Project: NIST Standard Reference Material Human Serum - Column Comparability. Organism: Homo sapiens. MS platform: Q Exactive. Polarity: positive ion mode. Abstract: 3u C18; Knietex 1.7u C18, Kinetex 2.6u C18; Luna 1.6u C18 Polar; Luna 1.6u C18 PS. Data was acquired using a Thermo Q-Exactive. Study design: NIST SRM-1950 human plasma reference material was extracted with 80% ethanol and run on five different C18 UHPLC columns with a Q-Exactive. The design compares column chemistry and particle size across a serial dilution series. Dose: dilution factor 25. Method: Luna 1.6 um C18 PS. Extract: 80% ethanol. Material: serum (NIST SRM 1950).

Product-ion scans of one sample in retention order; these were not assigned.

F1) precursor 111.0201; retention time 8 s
<pre>
56.9652 25.7
70.0128 3.2
79.0180 37.2
87.0041 48.6
88.0042 99.8
88.0231 35.4
89.0019 21.1
96.0093 8.1
97.0095 100.0
98.0071 22.6
106.0148 10.0
</pre>

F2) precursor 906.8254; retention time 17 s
<pre>
90.9766 35.0
158.9642 41.0
164.0291 3.7
191.0407 8.2
226.9515 100.0
294.9386 3.2
362.9263 31.2
430.9129 20.0
</pre>

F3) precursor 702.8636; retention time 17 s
<pre>
90.9765 39.3
120.0030 3.3
158.9640 45.3
160.0348 10.5
191.0399 11.5
226.9515 100.0
294.9386 3.7
296.0081 3.2
362.9270 16.0
430.9146 7.0
</pre>

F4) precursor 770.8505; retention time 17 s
<pre>
50.9309 5.6
90.9767 40.3
103.8469 6.1
134.0182 8.1
158.9642 39.0
160.0344 13.5
191.0408 28.7
195.0177 6.1
226.9511 100.0
256.2052 6.4
312.0421 7.1
362.9260 12.7
592.5850 7.2
</pre>

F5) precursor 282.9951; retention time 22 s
<pre>
71.9924 5.6
98.9753 25.8
116.9863 8.2
134.9964 6.5
144.9813 20.2
148.9743 9.8
158.9968 36.9
162.9912 32.3
176.9689 100.0
177.0064 41.6
178.9849 5.4
194.9782 8.3
205.0020 26.7
222.9751 19.4
223.0122 10.7
231.8988 8.5
261.0140 6.8
282.9975 7.5
</pre>

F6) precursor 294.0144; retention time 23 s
<pre>
84.9598 37.8
102.9701 11.8
120.9809 3.2
159.0277 5.4
215.9732 3.7
219.9751 3.8
243.0034 57.4
252.9879 12.2
261.0139 100.0
270.9980 62.5
289.0092 13.5
</pre>

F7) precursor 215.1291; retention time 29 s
<pre>
67.0713 2.6
74.0968 5.2
109.0127 2.7
126.9553 3.9
132.8898 3.1
133.9291 4.6
151.9405 37.4
162.0670 2.8
164.9663 5.1
192.9620 10.6
210.9722 5.0
215.1292 100.0
</pre>

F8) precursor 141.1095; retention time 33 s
<pre>
55.9349 3.9
56.9426 7.0
59.9306 2.7
72.9374 25.6
74.0968 6.7
90.9476 17.6
100.0241 3.0
108.9582 7.2
112.9667 3.3
113.9636 62.9
116.9656 5.8
116.9726 21.2
117.9660 3.6
117.9796 3.2
118.9679 15.2
128.9505 3.1
131.9742 36.0
141.1097 100.0
</pre>

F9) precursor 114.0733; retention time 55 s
<pre>
55.9349 12.2
72.9374 6.8
73.0470 18.5
90.9477 4.5
91.0573 100.0
93.0366 3.1
</pre>

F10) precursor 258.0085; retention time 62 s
<pre>
55.9349 14.8
130.0652 13.9
131.0729 100.0
132.0766 8.5
203.0026 15.5
204.9821 7.1
207.8757 64.1
216.9813 8.7
218.9978 37.2
225.8856 91.3
234.9614 7.3
234.9929 35.9
235.8708 41.4
235.9126 28.2
235.9976 7.5
250.9878 7.2
253.8810 11.1
255.0168 12.7
</pre>

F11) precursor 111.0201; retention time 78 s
<pre>
56.9652 28.0
70.0128 3.5
79.0180 38.7
87.0041 34.5
88.0042 98.2
88.0231 36.5
89.0019 21.9
96.0091 6.2
97.0095 100.0
98.0071 21.9
106.0148 7.8
</pre>

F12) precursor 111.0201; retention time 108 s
<pre>
56.9652 29.6
70.0127 4.4
79.0180 38.5
87.0041 30.8
88.0042 98.4
88.0231 41.2
89.0019 22.7
96.0092 6.5
97.0095 100.0
98.0071 22.9
106.0147 7.3
</pre>

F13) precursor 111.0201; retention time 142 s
<pre>
56.9652 24.9
70.0127 3.7
79.0179 35.2
87.0041 32.7
88.0042 96.0
88.0231 36.5
89.0019 23.2
96.0092 6.3
97.0095 100.0
98.0071 21.3
106.0148 10.0
</pre>

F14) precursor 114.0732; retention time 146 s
<pre>
55.9348 10.5
72.9373 5.6
73.0470 18.8
90.9477 4.1
91.0573 100.0
93.0366 3.0
</pre>

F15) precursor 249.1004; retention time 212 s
<pre>
55.9349 4.9
84.9597 19.5
101.9327 4.8
120.9805 6.7
164.9671 5.6
172.1747 4.3
185.9281 9.7
192.9608 30.8
203.9382 56.6
208.9437 39.6
210.9717 17.7
213.0807 5.7
214.2363 5.3
215.9774 19.3
225.9148 17.5
226.9543 100.0
231.0900 27.4
249.1004 7.3
</pre>

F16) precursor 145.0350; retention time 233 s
<pre>
56.9651 5.1
62.9294 10.0
81.0143 4.6
84.9597 100.0
90.0195 5.1
97.0075 8.1
102.9701 32.5
103.9553 3.7
116.9717 3.5
118.9673 6.3
120.9807 26.9
121.9660 49.0
122.0191 78.7
138.9910 3.7
</pre>

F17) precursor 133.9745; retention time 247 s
<pre>
56.9653 4.7
71.0294 5.2
74.9379 33.5
84.9597 7.1
89.0019 34.7
90.0006 98.7
91.0005 26.4
92.9485 25.9
98.0073 22.5
99.0059 100.0
100.0057 35.3
102.0103 5.5
108.0112 9.7
110.9596 5.1
115.9637 31.1
117.9590 5.1
119.9570 23.4
133.9741 20.4
</pre>

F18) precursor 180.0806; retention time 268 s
<pre>
55.9349 9.6
56.9652 100.0
88.9687 4.2
90.9477 5.6
97.9915 20.8
107.0708 4.6
111.9684 42.7
116.0019 33.0
116.9718 97.8
128.9508 39.5
129.9791 20.2
139.9642 5.2
139.9885 31.3
146.9612 50.2
147.9632 4.9
157.9736 8.4
178.1100 4.0
180.0808 96.7
</pre>

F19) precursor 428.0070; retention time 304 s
<pre>
59.0411 4.4
162.9873 4.4
204.0766 5.9
214.0844 30.6
245.1029 22.5
305.0321 100.0
306.0342 6.6
318.0419 7.1
332.0189 22.3
334.0354 7.1
346.0367 24.0
</pre>

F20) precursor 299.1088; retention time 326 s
<pre>
89.0595 3.4
101.9647 2.5
197.8906 13.1
201.0453 2.6
207.8757 4.8
211.0574 10.3
213.8861 3.7
215.9010 11.8
225.8868 6.0
235.8699 16.8
235.9127 5.0
241.8818 2.9
253.8805 31.0
258.8849 3.8
276.8965 11.1
299.1090 100.0
</pre>

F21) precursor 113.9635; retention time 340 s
<pre>
55.9348 13.4
71.0293 100.0
72.0810 3.6
72.9373 33.6
80.0345 35.3
83.0604 23.9
90.0006 28.0
90.9476 26.4
91.0006 23.0
91.0572 6.4
96.0806 4.1
99.0059 38.2
100.0058 20.1
100.0242 5.6
108.9583 9.6
113.9636 5.9
</pre>

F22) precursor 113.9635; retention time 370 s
<pre>
55.9348 6.9
59.0608 3.6
71.0293 100.0
72.9373 18.8
80.0345 32.6
83.0604 17.2
90.0007 17.9
90.9477 11.4
91.0007 16.4
99.0060 25.3
100.0058 12.6
100.0245 5.3
108.9578 4.8
</pre>

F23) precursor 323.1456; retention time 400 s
<pre>
65.0097 4.8
90.9766 25.1
137.9548 5.3
141.0007 5.4
184.0822 5.1
232.9276 8.1
251.1249 8.5
251.8885 34.2
294.8949 8.4
323.1465 100.0
</pre>

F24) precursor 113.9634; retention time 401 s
<pre>
55.9348 5.9
59.0608 3.7
71.0293 100.0
72.9373 10.6
80.0344 36.7
83.0604 19.9
90.0006 18.2
90.9475 9.5
91.0006 18.5
91.0574 4.4
96.0808 3.7
99.0059 24.1
100.0058 12.8
100.0243 4.1
108.9584 3.1
</pre>

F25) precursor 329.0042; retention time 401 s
<pre>
84.9598 3.6
90.9764 3.2
98.9841 100.0
174.9925 8.8
237.9075 36.8
255.9185 11.6
265.9020 24.5
283.9125 3.4
</pre>

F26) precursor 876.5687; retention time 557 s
<pre>
57.0700 3.0
66.0021 3.6
71.0733 4.1
79.0545 3.7
86.0965 54.5
95.0857 3.8
146.9817 100.0
184.0735 65.9
280.6931 4.6
625.5059 12.7
749.5048 6.6
808.5829 18.5
</pre>

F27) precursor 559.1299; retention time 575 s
<pre>
91.0574 10.9
93.0540 13.1
247.3103 7.5
287.0057 7.1
322.0859 8.6
559.1315 100.0
</pre>

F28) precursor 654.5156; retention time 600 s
<pre>
89.0598 11.2
184.0739 4.1
274.1744 3.2
311.2933 100.0
312.2976 12.1
</pre>

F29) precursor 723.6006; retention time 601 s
<pre>
122.8594 2.5
184.0733 13.4
541.9059 3.3
703.8008 3.9
723.5996 100.0
</pre>

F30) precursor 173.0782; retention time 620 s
<pre>
60.0100 4.2
100.1118 9.9
128.1430 5.9
129.9937 5.1
173.0786 100.0
</pre>

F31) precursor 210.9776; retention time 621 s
<pre>
50.0432 4.6
72.0447 22.8
90.9766 100.0
94.0053 5.1
177.8214 5.7
194.0647 26.3
195.9919 5.5
</pre>

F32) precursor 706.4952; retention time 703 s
<pre>
54.0420 4.2
57.0702 6.3
174.1937 6.0
327.0774 11.4
383.1413 13.0
439.2024 48.3
455.8026 7.8
495.2649 100.0
496.2674 7.9
551.3307 54.2
607.3935 35.9
617.5679 7.6
639.0407 7.6
663.4531 32.6
</pre>

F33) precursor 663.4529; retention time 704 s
<pre>
57.0705 8.1
137.8611 5.9
167.8160 8.9
224.2764 6.0
252.7549 5.6
266.8283 5.5
306.7585 7.5
327.0771 22.9
383.1395 39.9
439.2015 63.3
440.2051 7.4
471.7825 6.2
495.2655 100.0
551.3305 48.6
607.3890 36.7
</pre>

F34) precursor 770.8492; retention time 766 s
<pre>
90.9765 49.4
158.9640 49.0
226.9514 100.0
294.9371 4.6
362.9260 18.0
430.9142 7.8
</pre>

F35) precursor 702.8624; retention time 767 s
<pre>
90.9766 46.2
158.9640 49.5
226.9514 100.0
294.9380 5.9
362.9264 19.2
430.9154 3.7
</pre>

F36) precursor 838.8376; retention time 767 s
<pre>
86.0964 14.1
90.9765 10.5
124.9997 5.6
158.9640 14.1
184.0732 100.0
185.0770 3.3
226.9514 32.4
362.9259 6.7
430.9128 5.4
</pre>

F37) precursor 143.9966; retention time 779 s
<pre>
56.9652 12.1
62.9293 3.6
70.0127 11.7
79.0179 100.0
84.9597 8.7
88.0231 67.6
121.9660 22.1
</pre>

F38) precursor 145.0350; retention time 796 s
<pre>
56.9653 3.2
62.9293 11.3
81.0144 5.1
84.9597 77.1
90.0195 5.4
97.0075 8.9
102.9702 25.0
103.9554 4.1
118.9671 4.0
120.9807 19.0
121.9660 68.7
122.0191 100.0
145.0351 3.0
</pre>

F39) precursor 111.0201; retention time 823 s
<pre>
56.9652 33.0
70.0126 4.4
79.0179 48.0
87.0040 53.9
88.0042 100.0
88.0231 54.5
89.0018 21.1
96.0092 12.6
97.0094 97.8
98.0070 23.4
106.0148 7.9
</pre>

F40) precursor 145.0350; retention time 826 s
<pre>
55.9348 3.0
56.9652 4.9
84.9597 100.0
97.0075 6.4
102.9702 35.4
116.9720 4.4
118.9673 7.0
120.9807 25.0
121.9660 15.8
122.0191 71.4
138.9912 3.6
</pre>

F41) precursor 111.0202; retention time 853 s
<pre>
56.9652 33.5
70.0128 4.6
79.0180 41.7
87.0041 45.2
88.0043 100.0
88.0231 39.9
89.0019 24.7
96.0093 8.0
97.0095 95.7
98.0072 25.4
106.0148 8.8
</pre>

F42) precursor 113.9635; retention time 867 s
<pre>
55.9348 23.3
71.0294 4.0
72.9373 24.2
73.0470 17.4
90.9476 15.8
91.0573 100.0
108.9582 5.1
113.9636 3.0
</pre>
